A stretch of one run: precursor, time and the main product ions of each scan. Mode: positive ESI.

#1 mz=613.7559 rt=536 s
(89.0654 16%)
(99.0846 16%)
(117.0953 49%)
(133.0898 29%)
(157.1251 18%)
(175.1369 48%)
(177.1143 20%)
(233.1783 23%)
(313.1992 14%)
(331.2141 17%)
(349.1826 15%)
(371.2400 17%)
(389.2497 36%)
(447.2961 55%)
(448.2959 17%)
(505.3347 42%)
(563.3719 24%)
(581.3540 19%)
(610.7326 44%)
(611.0681 41%)
(611.3958 100%)
(611.8926 62%)

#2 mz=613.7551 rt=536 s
(89.0636 29%)
(115.0803 27%)
(117.0953 84%)
(133.0884 21%)
(144.0832 21%)
(157.1261 26%)
(175.1362 36%)
(177.1155 34%)
(313.2032 23%)
(331.2086 25%)
(349.1855 25%)
(389.2516 61%)
(407.2296 27%)
(447.2929 69%)
(505.3329 62%)
(563.3778 32%)
(581.3517 21%)
(610.3915 25%)
(610.7337 38%)
(611.0732 21%)
(611.3920 100%)
(611.8915 53%)

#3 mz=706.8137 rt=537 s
(87.0476 23%)
(89.0641 28%)
(99.0859 46%)
(115.0782 27%)
(117.0952 100%)
(133.0901 88%)
(144.0802 26%)
(157.1275 30%)
(175.1382 68%)
(177.1158 41%)
(233.1786 50%)
(377.2146 30%)
(447.2943 30%)
(565.3627 23%)
(648.7692 35%)
(649.1061 30%)
(670.4573 46%)
(670.9617 31%)
(681.4389 24%)
(703.1213 24%)
(703.7911 41%)
(704.1299 27%)

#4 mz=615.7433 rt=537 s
(87.0493 5%)
(117.0950 12%)
(133.0899 7%)
(157.1274 5%)
(175.1355 9%)
(177.1160 6%)
(233.1807 5%)
(313.2001 6%)
(331.2133 5%)
(349.1857 7%)
(371.2418 4%)
(389.2509 13%)
(407.2286 4%)
(447.2917 14%)
(476.2948 5%)
(505.3318 14%)
(563.3730 10%)
(564.3785 4%)
(581.3514 5%)
(612.3999 5%)
(612.7208 4%)
(615.7418 100%)

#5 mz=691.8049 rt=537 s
(99.0844 52%)
(115.0793 36%)
(117.0947 95%)
(133.0901 57%)
(157.1256 54%)
(175.1373 100%)
(177.1160 57%)
(233.1768 38%)
(377.2155 28%)
(389.2513 61%)
(419.2654 31%)
(447.2943 67%)
(505.3341 48%)
(563.3787 52%)
(579.3668 27%)
(637.4232 30%)
(679.4639 32%)
(681.4450 28%)
(688.4458 53%)
(688.7831 89%)
(689.1199 76%)
(689.4526 57%)

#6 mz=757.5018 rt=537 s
(99.0852 4%)
(115.0797 4%)
(117.0949 13%)
(157.1083 4%)
(157.1262 6%)
(175.1361 13%)
(233.1781 6%)
(313.2014 3%)
(371.2431 3%)
(389.2179 3%)
(389.2508 6%)
(438.2957 3%)
(447.2923 8%)
(467.3119 4%)
(505.3041 4%)
(505.3388 6%)
(563.3786 5%)
(621.3903 4%)
(621.4119 5%)
(679.4445 3%)
(737.4956 5%)
(757.5026 100%)

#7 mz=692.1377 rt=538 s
(87.0480 29%)
(89.0652 34%)
(99.0852 58%)
(115.0779 41%)
(117.0952 100%)
(133.0896 62%)
(144.0809 24%)
(157.1249 38%)
(175.1373 71%)
(177.1166 31%)
(233.1777 35%)
(331.2105 25%)
(389.2512 56%)
(447.2918 41%)
(463.2845 22%)
(505.3280 49%)
(563.3779 47%)
(621.4250 32%)
(688.4471 29%)
(688.7803 62%)
(689.1133 63%)
(689.4520 33%)

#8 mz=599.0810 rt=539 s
(87.0482 33%)
(89.0637 33%)
(117.0956 100%)
(133.0898 39%)
(144.0795 26%)
(157.1238 28%)
(175.1364 56%)
(177.1155 39%)
(313.2007 46%)
(331.2101 42%)
(363.2000 34%)
(371.2465 29%)
(389.2537 77%)
(421.2430 26%)
(447.2972 89%)
(479.2820 28%)
(505.3354 56%)
(563.3775 47%)
(564.3766 29%)
(595.3718 45%)
(596.0642 33%)
(596.3920 61%)

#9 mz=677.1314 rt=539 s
(87.0484 41%)
(89.0645 39%)
(99.0844 36%)
(117.0953 65%)
(133.0893 66%)
(144.0818 27%)
(157.1250 37%)
(175.1370 58%)
(177.1163 38%)
(233.1780 44%)
(389.2533 30%)
(419.2632 26%)
(435.2592 33%)
(463.2872 27%)
(477.3040 25%)
(505.3266 29%)
(619.7591 27%)
(621.4261 25%)
(673.7569 30%)
(674.1033 90%)
(674.4384 100%)
(674.7788 52%)

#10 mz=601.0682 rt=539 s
(89.0640 5%)
(99.0856 4%)
(117.0944 13%)
(133.0903 4%)
(144.0811 4%)
(175.1368 7%)
(233.1787 6%)
(305.1607 4%)
(313.1995 4%)
(331.2112 5%)
(363.2007 6%)
(389.2561 10%)
(447.2950 11%)
(505.3354 8%)
(537.3232 5%)
(541.3506 4%)
(563.3820 6%)
(595.3713 6%)
(598.3983 18%)
(598.9021 17%)
(599.3987 9%)
(601.0674 100%)

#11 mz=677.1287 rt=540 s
(87.0482 59%)
(89.0645 54%)
(99.0840 54%)
(115.0798 53%)
(117.0952 100%)
(133.0899 91%)
(144.0818 42%)
(166.0945 39%)
(175.1363 86%)
(177.1165 67%)
(233.1807 42%)
(389.2521 44%)
(421.2468 38%)
(447.2918 52%)
(505.3363 52%)
(563.3768 39%)
(609.3860 40%)
(623.4008 40%)
(673.7601 44%)
(674.1082 77%)
(674.4392 94%)
(674.7730 52%)

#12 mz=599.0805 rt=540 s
(87.0491 41%)
(89.0632 31%)
(117.0949 84%)
(133.0896 48%)
(157.1264 47%)
(175.1371 88%)
(177.1171 34%)
(233.1793 34%)
(313.2010 38%)
(331.2121 49%)
(363.2011 38%)
(371.2400 39%)
(389.2534 76%)
(390.2579 29%)
(447.2915 100%)
(448.2957 31%)
(505.3351 67%)
(537.3253 31%)
(563.3746 61%)
(595.3718 65%)
(596.0596 48%)
(596.3871 60%)

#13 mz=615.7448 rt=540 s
(87.0476 6%)
(89.0638 5%)
(99.0844 5%)
(117.0951 14%)
(133.0889 4%)
(144.0809 5%)
(175.1352 8%)
(233.1786 4%)
(313.1988 5%)
(331.2124 7%)
(349.1824 7%)
(371.2433 5%)
(389.2490 14%)
(407.2253 5%)
(418.2578 6%)
(429.2842 4%)
(447.2940 18%)
(505.3312 16%)
(563.3775 8%)
(612.4037 5%)
(613.0524 4%)
(615.7427 100%)

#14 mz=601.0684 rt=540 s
(117.0944 15%)
(133.0897 6%)
(157.1265 7%)
(175.1371 7%)
(305.1651 6%)
(313.2012 7%)
(331.2126 5%)
(363.2000 6%)
(371.2459 6%)
(389.2522 10%)
(396.2430 5%)
(421.2422 5%)
(447.2959 14%)
(505.3347 15%)
(506.3440 5%)
(537.3254 5%)
(563.3725 8%)
(595.3666 9%)
(598.3976 19%)
(598.9018 11%)
(599.4013 10%)
(601.0657 100%)

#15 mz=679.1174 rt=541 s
(89.0643 6%)
(99.0842 7%)
(115.0803 5%)
(117.0961 9%)
(133.0900 10%)
(144.0803 5%)
(157.1278 5%)
(175.1361 10%)
(177.1165 4%)
(389.2518 7%)
(433.2757 4%)
(447.2962 8%)
(505.3375 5%)
(563.3802 6%)
(621.4245 4%)
(637.4124 4%)
(653.4081 4%)
(665.4488 4%)
(676.0979 4%)
(677.0876 6%)
(677.4161 10%)
(679.1158 100%)

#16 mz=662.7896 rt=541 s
(87.0487 22%)
(89.0648 38%)
(99.0843 32%)
(115.0790 35%)
(117.0950 81%)
(133.0898 56%)
(157.1254 27%)
(175.1367 66%)
(177.1154 28%)
(349.1880 24%)
(377.2225 23%)
(389.2517 36%)
(447.2942 32%)
(449.2743 23%)
(505.3361 27%)
(563.3757 27%)
(609.3881 22%)
(623.3985 25%)
(637.4094 23%)
(659.4363 71%)
(659.7668 100%)
(660.0983 31%)

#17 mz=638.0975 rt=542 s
(87.0465 29%)
(99.0847 21%)
(103.0426 31%)
(115.0800 27%)
(117.0952 65%)
(133.0892 26%)
(175.1364 39%)
(233.1795 18%)
(363.1704 18%)
(389.2547 31%)
(447.2959 40%)
(505.3340 36%)
(563.3809 31%)
(615.4113 20%)
(621.4189 27%)
(634.7544 92%)
(635.0919 100%)
(635.1464 24%)
(635.4206 64%)
(635.7552 17%)
(636.1501 19%)
(636.4053 18%)

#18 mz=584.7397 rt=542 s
(117.0952 89%)
(133.0912 47%)
(157.1077 52%)
(175.1362 67%)
(301.1596 46%)
(313.2029 45%)
(319.1769 34%)
(331.2111 44%)
(377.2146 44%)
(389.2544 100%)
(403.2493 37%)
(432.2758 34%)
(435.2581 32%)
(447.2912 92%)
(448.3042 38%)
(505.3390 74%)
(519.3419 38%)
(563.3766 57%)
(581.3900 37%)
(581.7200 42%)
(582.3724 58%)
(582.8785 42%)

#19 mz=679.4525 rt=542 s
(99.0847 8%)
(115.0798 7%)
(117.0952 17%)
(133.0900 8%)
(144.0810 7%)
(157.1270 7%)
(166.0951 7%)
(175.1371 12%)
(177.1167 8%)
(389.2564 13%)
(447.2971 13%)
(455.2734 6%)
(505.3352 12%)
(513.3184 7%)
(539.3071 6%)
(563.3812 10%)
(597.3467 6%)
(621.4191 10%)
(655.3915 6%)
(676.0822 5%)
(677.4148 14%)
(679.4516 100%)

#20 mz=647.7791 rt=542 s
(87.0496 20%)
(89.0643 19%)
(99.0850 21%)
(117.0957 73%)
(133.0903 29%)
(157.1251 18%)
(175.1364 38%)
(177.1154 27%)
(233.1790 27%)
(389.2541 29%)
(447.2966 41%)
(449.2773 21%)
(505.3331 22%)
(521.3365 19%)
(563.3771 18%)
(593.3846 18%)
(621.4269 18%)
(644.4022 20%)
(644.7576 100%)
(645.0948 96%)
(645.4268 69%)
(645.7630 38%)

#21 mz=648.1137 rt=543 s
(87.0479 23%)
(89.0639 28%)
(99.0843 35%)
(115.0791 24%)
(117.0946 76%)
(133.0897 61%)
(157.1265 31%)
(175.1368 45%)
(177.1167 29%)
(233.1786 32%)
(347.2051 24%)
(389.2525 36%)
(393.2105 22%)
(419.2691 27%)
(447.2931 49%)
(505.3357 38%)
(563.3730 36%)
(621.4163 27%)
(644.7577 75%)
(645.0919 100%)
(645.4292 56%)
(645.7534 24%)

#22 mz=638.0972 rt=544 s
(87.0480 10%)
(99.0840 12%)
(103.0428 8%)
(117.0943 19%)
(133.0894 10%)
(157.1261 8%)
(175.1359 18%)
(233.1787 8%)
(363.1630 6%)
(371.2368 6%)
(389.2525 16%)
(421.2097 5%)
(447.2939 18%)
(505.3373 12%)
(563.3768 12%)
(595.3253 7%)
(634.7557 78%)
(635.0876 100%)
(635.4228 62%)
(635.7548 35%)
(636.0917 12%)
(636.4312 6%)

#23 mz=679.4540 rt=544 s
(99.0852 8%)
(115.0791 9%)
(117.0943 18%)
(133.0897 12%)
(157.1261 10%)
(175.1381 14%)
(177.1162 8%)
(233.1797 8%)
(313.1997 8%)
(368.2088 7%)
(389.2531 14%)
(447.2946 19%)
(484.3010 10%)
(505.3350 16%)
(513.3165 7%)
(542.3358 7%)
(563.3801 12%)
(571.3598 7%)
(621.4182 10%)
(655.3923 8%)
(677.4170 17%)
(679.4522 100%)

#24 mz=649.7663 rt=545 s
(89.0648 4%)
(99.0849 4%)
(115.0795 5%)
(117.0949 11%)
(133.0902 6%)
(157.1262 5%)
(175.1368 6%)
(177.1180 4%)
(389.2521 9%)
(393.2110 4%)
(447.2953 12%)
(448.2966 4%)
(505.3354 10%)
(563.3755 6%)
(621.4149 6%)
(625.3787 4%)
(646.7413 5%)
(647.0797 6%)
(647.4310 5%)
(647.7332 6%)
(648.0645 4%)
(649.7644 100%)

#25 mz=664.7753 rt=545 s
(117.0953 14%)
(133.0889 10%)
(157.1258 6%)
(175.1362 17%)
(233.1783 9%)
(313.2052 8%)
(331.2115 8%)
(389.2554 16%)
(433.2645 11%)
(447.2934 22%)
(448.2977 6%)
(462.2837 6%)
(491.3061 7%)
(505.3363 20%)
(520.3267 7%)
(563.3792 15%)
(578.3693 6%)
(609.4171 6%)
(611.3618 7%)
(621.4195 10%)
(662.7340 8%)
(664.7742 100%)

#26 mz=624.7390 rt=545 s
(87.0488 8%)
(99.0842 6%)
(103.0427 6%)
(115.0793 6%)
(117.0951 19%)
(133.0899 10%)
(175.1382 11%)
(233.1767 8%)
(313.2014 7%)
(319.1403 7%)
(331.2113 9%)
(371.2394 7%)
(389.2535 19%)
(447.2941 18%)
(490.2974 6%)
(493.2639 8%)
(505.3352 15%)
(563.3668 6%)
(621.4157 16%)
(622.0364 8%)
(622.4191 6%)
(624.7366 100%)

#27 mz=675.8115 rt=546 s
(87.0478 7%)
(115.0796 7%)
(117.0948 15%)
(133.0904 7%)
(157.1278 7%)
(175.1375 14%)
(233.1782 6%)
(313.2044 6%)
(389.2542 10%)
(447.2946 15%)
(505.3338 13%)
(539.3042 7%)
(563.3800 9%)
(621.4208 6%)
(649.7665 7%)
(650.0972 7%)
(655.3885 7%)
(673.4370 74%)
(673.7720 100%)
(673.9556 7%)
(674.1058 74%)
(674.2115 6%)

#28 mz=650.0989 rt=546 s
(89.0638 8%)
(99.0856 7%)
(117.0957 21%)
(133.0904 12%)
(166.0937 8%)
(175.1364 14%)
(313.1984 8%)
(389.2512 19%)
(393.2112 8%)
(447.2937 26%)
(448.2988 6%)
(469.2899 8%)
(505.3351 21%)
(527.3309 9%)
(563.3773 14%)
(621.4155 10%)
(625.3771 10%)
(647.0810 8%)
(647.7320 8%)
(648.0651 9%)
(648.4294 8%)
(650.0988 100%)

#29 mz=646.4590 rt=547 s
(89.0634 31%)
(115.0792 33%)
(117.0953 100%)
(133.0904 44%)
(157.1248 32%)
(175.1361 86%)
(233.1806 33%)
(371.2396 37%)
(389.2525 77%)
(393.2090 55%)
(447.2941 94%)
(469.2873 37%)
(505.3316 78%)
(509.2962 39%)
(549.3568 33%)
(563.3761 64%)
(621.4173 66%)
(625.3782 59%)
(643.4162 48%)
(644.0834 100%)
(644.4175 93%)
(644.7534 77%)

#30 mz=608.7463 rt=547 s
(87.0480 12%)
(99.0852 12%)
(103.0444 11%)
(115.0801 21%)
(117.0948 21%)
(133.0895 18%)
(157.1275 11%)
(175.1371 29%)
(255.1580 11%)
(313.2001 11%)
(331.2087 13%)
(389.2556 22%)
(391.1924 11%)
(447.2957 39%)
(449.2421 14%)
(468.2856 15%)
(505.3324 37%)
(563.3744 15%)
(605.3997 74%)
(605.7362 100%)
(606.0712 43%)
(606.4078 25%)

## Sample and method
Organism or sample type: Mus musculus
Instrument: impact
Preparation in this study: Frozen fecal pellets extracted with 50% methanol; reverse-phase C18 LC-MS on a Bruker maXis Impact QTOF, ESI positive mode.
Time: day 14 post-infection
Treatment: uninfected control
Extract: 50% methanol
Method: LC-MS C18 positive ESI, maXis Impact
Infection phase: post
Material: feces
Health: healthy
Latitude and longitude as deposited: 32.84 N, 117.26 W
